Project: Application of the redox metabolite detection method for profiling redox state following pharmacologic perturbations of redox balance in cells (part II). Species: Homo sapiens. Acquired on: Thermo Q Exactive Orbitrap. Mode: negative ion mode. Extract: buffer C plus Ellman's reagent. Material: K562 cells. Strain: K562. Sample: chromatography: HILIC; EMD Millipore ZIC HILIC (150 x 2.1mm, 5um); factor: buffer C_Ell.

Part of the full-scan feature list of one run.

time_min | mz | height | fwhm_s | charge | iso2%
0.13 | 128.035 | 4.6e5 | 10 | - | -
0.23 | 115.077 | 5.0e5 | 25 | - | -
0.38 | 128.035 | 4.7e5 | 16 | - | -
0.58 | 115.076 | 4.7e5 | 11 | - | -
0.66 | 81.046 | 6.9e5 | 14 | - | -
0.66 | 135.971 | 3.2e5 | 27 | - | -
0.66 | 89.024 | 2.8e5 | 17 | - | -
0.68 | 121.030 | 3.3e5 | 28 | - | -
0.76 | 128.035 | 5.0e5 | 18 | - | -
0.83 | 81.046 | 7.1e5 | 11 | - | -
0.83 | 100.986 | 4.2e5 | 38 | - | -
0.98 | 117.929 | 4.8e5 | 10 | - | -
0.98 | 115.076 | 4.5e5 | 10 | - | -
1.01 | 89.024 | 2.6e5 | 20 | - | -
1.01 | 290.945 | 8.5e4 | 22 | - | -
1.04 | 128.035 | 4.7e5 | 11 | - | -
1.04 | 146.966 | 3.9e5 | 46 | - | -
1.04 | 138.911 | 3.3e5 | 15 | - | -
1.04 | 178.903 | 2.8e5 | 39 | - | -
1.04 | 244.875 | 2.1e5 | 34 | - | -
1.04 | 118.927 | 1.6e5 | 37 | - | -
1.04 | 86.000 | 1.4e5 | 38 | - | -
1.04 | 216.854 | 1.2e5 | 21 | - | -
1.04 | 156.921 | 1.2e5 | 37 | - | -
1.04 | 133.945 | 1.1e5 | 32 | - | -
1.04 | 256.846 | 1.1e5 | 11 | - | -
1.04 | 201.906 | 8.9e4 | 23 | - | -
1.04 | 260.849 | 7.3e4 | 35 | - | -
1.04 | 161.914 | 6.4e4 | 15 | - | -
1.04 | 118.933 | 5.5e4 | 39 | - | -
1.06 | 316.891 | 9.4e4 | 36 | - | -
1.08 | 114.934 | 2.8e5 | 35 | - | -
1.08 | 194.877 | 7.1e4 | 36 | - | -
1.08 | 99.926 | 6.8e4 | 45 | - | -
1.19 | 194.906 | 7.7e5 | 39 | - | -
1.19 | 195.906 | 1.3e5 | 40 | - | -
1.19 | 284.868 | 1.1e5 | 39 | 1 | -
1.19 | 272.883 | 6.5e4 | 14 | - | -
1.30 | 89.024 | 2.5e5 | 13 | - | -
1.33 | 91.022 | 1.0e6 | 17 | 1 | -
1.37 | 128.035 | 4.7e5 | 11 | - | -
1.41 | 115.076 | 4.7e5 | 9 | - | -
1.41 | 122.968 | 3.4e5 | 44 | - | -
1.59 | 909.555 | 4.5e5 | 11 | - | -
1.59 | 911.569 | 4.4e5 | 9 | 1 | -
1.59 | 465.305 | 3.5e5 | 9 | 1 | -
1.59 | 134.895 | 3.4e5 | 13 | - | -
1.59 | 393.770 | 1.9e5 | 10 | 2 | -
1.59 | 379.754 | 8.9e4 | 11 | 2 | -
1.59 | 417.769 | 8.2e4 | 10 | - | -
1.59 | 619.218 | 6.8e4 | 8 | - | -
1.61 | 422.231 | 1.9e5 | 13 | 1 | -
1.61 | 449.250 | 1.3e5 | 11 | 2 | -
1.61 | 463.265 | 1.1e5 | 8 | - | -
1.61 | 416.761 | 8.4e4 | 6 | - | -
1.61 | 647.250 | 7.3e4 | 8 | - | -
1.62 | 861.556 | 9.9e5 | 13 | 1 | -
1.62 | 835.538 | 8.8e5 | 13 | 1 | -
1.62 | 834.532 | 7.3e5 | 13 | - | -
1.62 | 945.360 | 6.3e5 | 9 | 1 | -
1.62 | 887.570 | 6.1e5 | 13 | 1 | -
1.62 | 788.553 | 6.1e5 | 17 | 1 | -
1.62 | 764.527 | 5.9e5 | 9 | - | -
1.62 | 745.506 | 5.6e5 | 9 | - | -
1.62 | 775.553 | 5.5e5 | 11 | 1 | -
1.62 | 760.519 | 4.5e5 | 15 | 1 | 93
1.62 | 786.535 | 4.1e5 | 13 | - | -
1.62 | 833.523 | 3.9e5 | 15 | - | -
1.62 | 961.338 | 3.7e5 | 9 | - | -
1.62 | 889.586 | 3.3e5 | 11 | - | -
1.62 | 772.531 | 3.3e5 | 9 | - | -
1.62 | 771.524 | 2.6e5 | 11 | - | -
1.62 | 859.540 | 2.2e5 | 9 | - | -
1.62 | 719.492 | 2.1e5 | 9 | - | -
1.62 | 857.525 | 2.0e5 | 9 | - | -
1.62 | 274.131 | 1.3e5 | 8 | - | -
1.62 | 881.524 | 1.3e5 | 9 | - | -
1.62 | 800.557 | 1.2e5 | 9 | - | -
1.62 | 489.278 | 1.0e5 | 6 | - | -
1.62 | 513.311 | 9.6e4 | 5 | - | -
1.62 | 83.061 | 9.5e4 | 9 | - | -
1.62 | 377.237 | 9.4e4 | 9 | - | -
1.62 | 370.279 | 8.3e4 | 4 | - | -
1.62 | 699.564 | 7.6e4 | 6 | - | -
1.62 | 241.057 | 5.6e4 | 8 | - | -
1.62 | 480.225 | 5.5e4 | 6 | - | -
1.64 | 473.283 | 1.4e5 | 9 | 1 | -
1.64 | 697.295 | 1.2e5 | 5 | - | -
1.64 | 684.266 | 9.5e4 | 8 | - | -
1.64 | 393.375 | 7.8e4 | 5 | - | -
1.64 | 617.360 | 5.9e4 | 6 | - | -
1.66 | 337.206 | 9.3e5 | 9 | 1 | -
1.66 | 746.516 | 8.9e5 | 15 | - | -
1.66 | 534.489 | 6.9e5 | 9 | 1 | -
1.66 | 866.561 | 6.8e5 | 15 | 1 | -
1.66 | 381.232 | 5.9e5 | 9 | 1 | -
1.66 | 870.591 | 5.9e5 | 13 | - | -
1.66 | 894.592 | 5.7e5 | 9 | 1 | -
1.66 | 239.060 | 5.1e5 | 21 | - | -
1.66 | 790.539 | 4.7e5 | 11 | - | -
1.66 | 892.577 | 4.5e5 | 11 | - | -
1.66 | 287.143 | 4.1e5 | 10 | 2 | -
1.66 | 720.500 | 3.7e5 | 13 | 1 | -
1.66 | 425.259 | 3.7e5 | 9 | 1 | -
1.66 | 807.600 | 3.2e5 | 9 | - | -
1.66 | 321.211 | 3.2e5 | 10 | 1 | -
1.66 | 274.124 | 2.7e5 | 9 | 2 | -
1.66 | 311.296 | 2.6e5 | 8 | - | -
1.66 | 280.135 | 2.6e5 | 11 | - | -
1.66 | 852.582 | 2.4e5 | 9 | - | -
1.66 | 740.527 | 2.0e5 | 11 | - | -
1.66 | 469.285 | 1.6e5 | 8 | - | -
1.66 | 337.311 | 1.6e5 | 9 | - | -
1.66 | 367.359 | 1.5e5 | 10 | 1 | -
1.66 | 429.374 | 1.4e5 | 6 | - | -
1.66 | 390.269 | 1.3e5 | 9 | - | -
1.66 | 618.586 | 1.2e5 | 5 | - | -
1.66 | 573.333 | 1.1e5 | 9 | - | -
1.66 | 286.135 | 8.8e4 | 5 | - | -
1.66 | 511.303 | 8.8e4 | 6 | - | -
1.66 | 323.081 | 8.7e4 | 6 | - | -
1.66 | 239.149 | 8.3e4 | 8 | - | -
1.66 | 363.327 | 8.2e4 | 4 | - | -
1.66 | 362.238 | 7.8e4 | 9 | - | -
1.66 | 461.364 | 7.7e4 | 4 | - | -
1.66 | 686.482 | 7.2e4 | 9 | - | -
1.66 | 530.309 | 6.7e4 | 6 | - | -
1.66 | 338.315 | 6.2e4 | 4 | - | -
1.66 | 297.280 | 6.1e4 | 6 | - | -
1.66 | 300.263 | 6.1e4 | 6 | - | -
1.66 | 240.059 | 5.8e4 | 4 | - | -
1.68 | 441.253 | 6.6e5 | 8 | 1 | -
1.68 | 644.601 | 3.7e5 | 11 | 1 | -
1.68 | 485.280 | 3.2e5 | 7 | - | -
1.68 | 313.079 | 3.1e5 | 10 | 1 | 15
1.68 | 388.253 | 3.0e5 | 11 | 1 | -
1.68 | 365.343 | 2.3e5 | 10 | - | -
1.68 | 688.496 | 2.1e5 | 22 | 1 | -
1.68 | 465.289 | 1.6e5 | 8 | 1 | -
1.69 | 868.576 | 1.0e6 | 15 | 1 | -
1.69 | 842.562 | 9.3e5 | 17 | 1 | -
1.69 | 722.517 | 8.9e5 | 13 | 1 | -
1.69 | 844.576 | 8.2e5 | 19 | 1 | -
1.69 | 279.233 | 6.6e5 | 12 | - | -
1.69 | 716.527 | 6.5e5 | 47 | 1 | -
1.69 | 714.512 | 6.0e5 | 11 | 1 | -
1.69 | 778.565 | 5.4e5 | 9 | - | -
1.69 | 327.233 | 5.1e5 | 6 | - | -
1.69 | 840.546 | 4.5e5 | 9 | - | -
1.69 | 91.178 | 3.9e5 | 19 | - | -
1.69 | 272.119 | 3.8e5 | 9 | - | -
1.69 | 388.156 | 3.1e5 | 14 | 1 | -
1.69 | 896.607 | 2.7e5 | 9 | - | -
1.69 | 874.624 | 2.7e5 | 21 | - | -
1.69 | 698.562 | 1.9e5 | 11 | - | -
1.69 | 349.206 | 1.8e5 | 6 | - | -
1.69 | 280.637 | 1.7e5 | 4 | - | -
1.69 | 508.474 | 1.5e5 | 6 | - | -
1.69 | 329.249 | 1.5e5 | 8 | - | -
1.69 | 463.767 | 1.4e5 | 4 | - | -
1.69 | 426.969 | 1.3e5 | 10 | - | -
1.69 | 672.500 | 1.3e5 | 15 | - | -
1.69 | 259.613 | 1.1e5 | 4 | - | -
1.69 | 275.169 | 1.0e5 | 5 | - | -
1.69 | 698.489 | 9.9e4 | 6 | - | -
1.69 | 467.305 | 8.4e4 | 4 | - | -
1.71 | 321.175 | 4.1e5 | 8 | - | -
1.71 | 410.001 | 1.7e5 | 10 | - | -
1.73 | 269.249 | 6.9e5 | 14 | 1 | -
1.73 | 293.143 | 5.9e5 | 9 | - | -
1.73 | 297.244 | 5.0e5 | 13 | - | -
1.73 | 336.328 | 4.1e5 | 12 | - | -
1.73 | 699.500 | 3.6e5 | 23 | - | -
1.73 | 750.545 | 3.0e5 | 11 | - | -
1.73 | 394.007 | 2.9e5 | 7 | - | -
1.73 | 91.176 | 2.8e5 | 11 | - | -
1.73 | 671.468 | 2.7e5 | 16 | 1 | -
1.73 | 267.233 | 2.6e5 | 12 | - | -
1.73 | 674.488 | 2.5e5 | 8 | - | -
1.73 | 871.594 | 2.4e5 | 11 | - | -
1.73 | 94.068 | 2.1e5 | 15 | - | -
1.73 | 645.452 | 1.8e5 | 17 | - | -
1.73 | 91.288 | 1.7e5 | 9 | - | -
1.73 | 303.233 | 1.6e5 | 5 | - | -
1.73 | 343.171 | 1.6e5 | 6 | - | -
1.73 | 323.169 | 1.2e5 | 4 | - | -
1.73 | 381.317 | 1.0e5 | 4 | - | -
1.75 | 481.236 | 1.2e5 | 15 | - | -
1.76 | 180.013 | 9.2e5 | 13 | - | -
1.76 | 276.988 | 7.0e5 | 9 | - | -
1.76 | 804.580 | 4.8e5 | 32 | 1 | -
1.76 | 673.485 | 3.5e5 | 31 | - | -
1.76 | 744.556 | 3.5e5 | 13 | - | -
1.76 | 299.259 | 3.4e5 | 14 | - | -
1.76 | 806.560 | 3.1e5 | 28 | - | -
1.76 | 259.111 | 3.0e5 | 14 | - | -
1.76 | 369.981 | 3.0e5 | 8 | - | -
1.76 | 599.321 | 2.9e5 | 17 | - | -
1.76 | 382.998 | 2.8e5 | 8 | - | -
1.76 | 76.970 | 2.7e5 | 8 | - | -
